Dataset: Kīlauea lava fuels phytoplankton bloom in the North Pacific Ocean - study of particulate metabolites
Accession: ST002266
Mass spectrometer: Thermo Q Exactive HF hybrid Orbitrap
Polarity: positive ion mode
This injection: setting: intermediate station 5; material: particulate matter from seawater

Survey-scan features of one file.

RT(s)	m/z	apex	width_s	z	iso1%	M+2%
305	111.5380	4.1e4	7	-	-	-
306	111.0206	5.4e5	2	-	-	-
307	95.0496	6.6e5	3	-	-	-
307	120.0238	3.1e5	21	-	-	-
308	245.1385	7.8e4	3	-	-	-
308	227.1278	4.4e4	3	-	-	-
309	176.9916	5.1e4	172	-	-	-
309	172.9962	4.0e4	11	-	-	-
309	268.0856	8.3e4	3	-	-	-
309	155.0597	8.0e4	3	-	-	-
309	175.5730	5.9e4	3	-	-	-
309	189.1122	5.0e4	4	-	-	-
309	195.0814	2.5e5	5	1	11	-
309	171.1015	6.8e4	3	-	-	-
309	221.0597	4.8e4	3	-	-	-
310	309.1122	8.8e4	3	-	-	-
310	99.0141	5.4e4	7	-	-	-
310	94.5465	1.1e5	5	-	-	-
311	156.9907	2.3e5	9	-	-	-
311	172.9963	3.5e4	12	-	-	-
311	312.9430	3.3e4	86	-	-	-
311	111.5218	4.4e4	3	-	-	-
312	123.0458	9.4e4	4	-	-	-
312	117.9548	3.7e4	60	-	-	-
312	111.0206	4.6e5	3	-	-	-
312	652.4119	7.0e4	3	-	-	-
312	335.2226	5.4e4	3	-	-	-
314	156.9906	2.2e5	3	-	-	-
315	111.0206	5.1e5	1	-	-	-
315	123.0458	9.5e4	3	-	-	-
316	216.0949	7.8e4	12	-	-	-
316	111.0206	4.8e5	1	-	-	-
317	156.9906	2.2e5	3	-	-	-
317	188.5634	2.2e5	7	-	-	-
318	99.0141	5.1e4	6	-	-	-
318	216.0959	8.2e4	32	-	-	-
318	156.9906	2.3e5	1	-	-	-
318	184.1332	5.8e4	3	-	-	-
318	102.0258	4.1e4	10	-	-	-
319	202.1437	5.7e4	3	-	-	-
319	111.5221	4.6e4	4	-	-	-
319	151.0907	3.6e4	4	-	-	-
319	416.1754	4.0e4	2	-	-	-
319	193.1223	3.8e4	3	-	-	-
320	222.6153	5.4e4	15	2	47	-
320	99.0139	4.1e4	3	-	-	-
320	156.9906	2.3e5	2	-	-	-
320	94.5461	1.2e5	8	-	-	-
320	105.0339	4.4e4	4	-	-	-
320	150.0852	2.0e5	3	-	-	-
320	157.1223	3.7e4	7	-	-	-
321	111.0206	5.2e5	5	-	-	-
321	149.0597	2.3e5	3	1	12	-
321	233.0784	1.1e5	3	-	-	-
321	211.0965	8.1e4	3	-	-	-
322	99.0141	5.1e4	4	-	-	-
322	157.0858	3.7e4	3	-	-	-
323	158.0029	7.6e5	22	-	-	-
323	357.2356	4.4e4	3	-	-	-
323	111.0206	5.2e5	1	-	-	-
324	156.9906	2.4e5	9	-	-	-
324	188.5634	2.0e5	4	-	-	-
325	123.0458	1.1e5	16	-	-	-
325	463.2295	4.9e4	3	-	-	-
325	161.0057	3.7e4	174	-	-	-
325	157.0858	3.5e4	2	-	-	-
326	188.5634	2.0e5	5	-	-	-
326	151.0914	1.1e5	4	-	-	-
326	111.5411	2.9e5	97	-	-	-
327	111.5221	5.0e4	3	-	-	-
327	147.0663	4.0e4	3	-	-	-
327	99.0141	3.9e4	5	-	-	-
327	171.1015	3.5e4	7	-	-	-
327	172.9954	3.4e4	4	-	-	-
327	111.0206	4.6e5	3	-	-	-
327	99.5126	3.9e4	7	-	-	-
328	488.2354	3.3e4	2	-	-	-
328	222.6155	5.3e4	12	-	-	-
328	169.9773	5.8e5	572	-	-	-
329	94.5458	1.3e5	2	-	-	-
330	111.0205	5.2e5	4	-	-	-
330	111.5222	5.3e4	6	-	-	-
332	111.0205	5.2e5	4	-	-	-
332	156.9906	2.6e5	3	-	-	-
332	94.5460	1.1e5	4	-	-	-
333	99.0140	3.3e4	2	-	-	-
334	111.5221	5.2e4	2	-	-	-
334	99.0136	4.1e4	2	-	-	-
334	148.1058	9.4e4	3	-	-	-
334	147.0996	4.9e4	4	-	-	-
334	213.1486	3.8e4	5	-	-	-
335	120.0238	2.5e5	54	-	-	-
335	193.1274	1.2e5	3	-	-	-
335	157.0859	3.8e4	9	-	-	-
336	156.9906	2.2e5	2	-	-	-
336	111.5380	6.2e4	20	-	-	-
337	94.5462	1.2e5	8	-	-	-
337	340.1642	3.9e4	3	-	-	-
337	339.1580	8.9e4	3	-	-	-
337	296.1412	6.5e4	3	-	-	-
337	111.5221	5.3e4	8	-	-	-
337	99.0138	4.5e4	4	-	-	-
337	314.1516	3.7e4	2	-	-	-
337	113.0170	4.4e4	3	-	-	-
338	95.0496	5.6e5	6	-	-	-
338	188.5634	2.4e5	9	-	-	-
338	123.0458	1.1e5	8	-	-	-
338	99.5127	3.5e4	9	-	-	-
339	95.0496	5.9e5	2	-	-	-
339	99.0141	3.5e4	3	-	-	-
339	144.0430	1.1e5	300	-	-	-
339	205.5646	6.9e4	3	-	-	-
340	249.0952	5.2e5	3	1	9	-
340	243.0877	7.4e4	3	-	-	-
340	245.1586	4.0e4	3	-	-	-
340	94.5460	1.1e5	6	-	-	-
340	228.1322	5.0e4	3	-	-	-
341	222.6159	5.5e4	11	-	-	-
341	95.0496	6.4e5	3	-	-	-
341	213.2833	3.4e4	8	-	-	-
342	157.0858	3.5e4	8	-	-	-
342	371.2251	1.3e5	2	1	22	-
343	111.0206	5.5e5	8	-	-	-
343	188.5634	2.2e5	4	2	12	-
343	479.2866	6.8e4	3	-	-	-
343	111.5220	4.4e4	5	-	-	-
343	156.9906	2.4e5	4	-	-	-
344	123.0458	1.2e5	17	-	-	-
344	111.5380	4.8e4	8	-	-	-
344	99.0139	3.8e4	3	-	-	-
344	209.0767	5.9e4	19	-	-	-
345	188.5634	2.1e5	7	-	-	-
345	197.0201	4.0e4	12	-	-	-
346	94.5470	8.7e4	2	-	-	-
347	229.1435	5.0e4	3	-	-	-
347	99.0140	5.2e4	4	-	-	-
348	158.0029	7.4e5	45	-	-	-
348	111.0206	5.4e5	5	-	-	-
348	94.5458	1.1e5	2	-	-	-
349	487.2190	1.4e5	2	1	23	-
349	218.2114	7.1e4	61	-	-	-
349	102.0425	3.5e4	12	-	-	-
350	156.9906	2.3e5	8	-	-	-
350	155.9873	4.5e4	216	-	-	-
350	479.1787	4.9e4	3	-	-	-
351	111.5220	4.8e4	5	-	-	-
351	94.5461	1.2e5	7	-	-	-
352	95.0496	4.9e5	6	-	-	-
352	188.5634	2.0e5	4	-	-	-
352	222.6166	5.7e4	4	2	42	-
353	267.9175	5.0e4	81	-	-	-
353	207.1430	8.0e4	3	-	-	-
353	111.5221	4.9e4	6	-	-	-
353	157.0858	3.6e4	4	-	-	-
353	213.1486	3.6e4	3	-	-	-
354	292.2019	4.3e4	3	-	-	-
355	111.0205	5.3e5	3	-	-	-
355	101.9847	9.6e4	412	-	-	-
355	156.9906	2.1e5	2	-	-	-
356	197.0199	3.8e4	2	-	-	-
356	297.1883	3.6e5	4	1	21	5
357	228.1322	4.9e4	3	-	-	-
357	99.0141	4.7e4	6	-	-	-
357	245.1587	3.8e4	3	-	-	-
357	243.1227	3.4e4	3	-	-	-
357	111.0205	4.7e5	1	-	-	-
357	533.0691	3.3e5	2	1	19	50
357	531.0721	2.8e5	2	1	17	-
357	156.9906	2.4e5	1	-	-	-
357	548.0985	6.5e4	3	-	-	-
357	537.0627	4.2e4	2	-	-	-
357	552.0926	4.1e4	3	-	-	-
357	553.0537	3.7e4	3	-	-	-
357	479.0815	3.5e4	2	-	-	-
357	442.2589	1.4e5	2	1	31	-
357	550.0956	9.8e4	2	-	-	-
357	273.2067	8.0e4	5	-	-	-
357	118.1229	7.2e4	2	-	-	-
357	555.0511	5.6e4	2	-	-	-
357	306.5247	4.6e4	2	-	-	-
357	157.0859	3.5e4	5	-	-	-
357	101.7687	3.4e4	6	-	-	-
357	102.3007	3.3e4	5	-	-	-
358	94.5463	1.1e5	13	-	-	-
358	295.2380	5.6e4	3	-	-	-
359	397.1880	4.9e4	2	-	-	-
360	683.3790	4.3e4	2	-	-	-
360	188.5634	2.1e5	6	-	-	-
360	200.9913	7.4e4	249	-	-	-
360	111.5220	5.4e4	4	-	-	-
360	111.0205	5.5e5	4	-	-	-
361	95.0496	4.7e5	4	-	-	-
361	222.6166	5.7e4	4	-	-	-
361	296.9707	1.0e5	283	-	-	-
362	228.2322	3.7e4	21	-	-	-
362	155.9935	2.2e5	481	-	-	-
363	102.0917	8.6e4	24	-	-	-
363	111.0205	5.2e5	3	-	-	-
363	95.0496	5.4e5	10	-	-	-
363	156.9906	2.2e5	3	-	-	-
